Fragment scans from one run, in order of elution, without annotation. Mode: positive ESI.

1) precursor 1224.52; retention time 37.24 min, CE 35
464.13 94
611.39 136
690.41 21
708.48 21
726.47 477
761.32 39
889.42 535
960.46 999
1073.62 185
1095.81 31
1142.55 39
1159.59 48
1183.37 26
1191.56 45
1192.34 37
1192.97 31
1205.75 118
1206.64 142

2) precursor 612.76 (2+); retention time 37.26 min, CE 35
302.25 109
381.18 98
437.57 262
438.38 125
481.11 105
495.77 109
498.24 115
507.08 98
554.59 168
568.51 111
580.61 129
588.86 114
589.75 307
594.21 470
595.12 337
598.14 468
603.20 999
603.98 230

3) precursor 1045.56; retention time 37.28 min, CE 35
404.27 62
505.46 143
631.30 52
663.32 78
668.31 164
681.43 142
776.60 88
781.55 82
794.48 282
812.42 58
863.43 85
881.60 111
1001.52 145
1012.65 658
1013.39 999
1014.39 79
1026.82 145
1027.59 312

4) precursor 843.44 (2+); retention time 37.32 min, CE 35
553.24 48
609.38 45
666.47 88
705.41 100
749.52 122
758.45 999
759.19 48
779.48 212
820.42 173
825.47 81
866.46 60
907.53 317
981.53 58
1020.68 138
1133.63 153
1232.69 47
1311.71 51
1410.66 45

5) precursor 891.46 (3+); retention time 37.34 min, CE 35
657.66 206
714.68 203
764.06 113
801.38 233
828.64 100
831.49 91
839.13 100
870.02 84
879.87 86
958.82 246
1016.38 713
1072.91 231
1101.41 999
1102.35 85
1144.73 824
1145.34 655
1201.21 180
1201.90 196

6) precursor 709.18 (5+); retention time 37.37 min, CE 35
459.36 537
574.97 353
636.94 360
663.44 454
666.36 390
678.81 486
685.07 310
687.01 451
690.74 488
691.36 999
692.15 733
694.92 333
700.30 450
776.84 384
802.30 295
861.68 739
919.57 292
941.52 298

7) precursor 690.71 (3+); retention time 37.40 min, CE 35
595.26 86
643.61 149
649.74 149
672.38 95
676.33 321
681.20 173
750.82 206
773.58 261
785.46 115
794.35 999
795.23 97
843.63 200
844.41 171
892.02 372
892.82 482
927.35 92
935.57 634
936.37 653

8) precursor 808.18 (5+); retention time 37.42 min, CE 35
744.23 172
767.21 149
770.84 183
774.48 423
789.68 253
851.38 353
889.69 174
918.67 238
925.29 346
934.95 249
935.82 156
939.54 900
941.49 205
947.83 999
958.87 161
963.05 187
967.82 829
980.82 680

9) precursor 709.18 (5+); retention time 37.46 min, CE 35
459.27 274
645.06 243
645.73 390
662.67 191
672.89 180
677.78 252
678.56 432
681.47 215
686.70 311
687.40 211
690.70 614
691.42 999
692.52 258
694.15 365
699.73 291
828.55 188
882.18 173
919.56 372

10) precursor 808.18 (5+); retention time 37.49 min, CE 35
549.81 124
599.50 171
735.73 146
770.68 115
774.54 209
851.75 159
884.52 136
889.83 178
918.83 220
925.40 250
930.65 170
935.73 189
939.58 732
941.87 157
947.85 999
963.33 179
967.91 761
980.89 505

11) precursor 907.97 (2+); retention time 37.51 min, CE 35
369.11 48
387.11 99
486.19 193
710.25 112
727.96 83
728.57 180
729.51 64
777.93 70
778.57 40
786.30 69
787.22 788
788.27 36
889.39 43
890.43 146
1087.61 999
1088.61 419
1186.72 234
1187.74 112

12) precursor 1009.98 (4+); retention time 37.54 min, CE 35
759.50 294
872.55 431
873.57 231
925.87 244
943.58 919
944.59 428
947.96 248
968.08 461
1102.52 329
1113.63 326
1197.71 239
1252.39 268
1265.20 255
1298.30 718
1363.58 463
1463.17 352
1491.62 999
1492.57 519

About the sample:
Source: Homo sapiens
Acquired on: Thermo LTQ XL
Sample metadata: treatment: exercise on treadmill; method: gel loaded with 2ug_Protein; fraction: gel slice F; material: sweat; chromatography: Reversed phase; Easy-Spray PepMap 50µm x 150µm, 100Å, 2µm
Data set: The in-gel proteomic characterization of exercise-induced sweat - (part III)
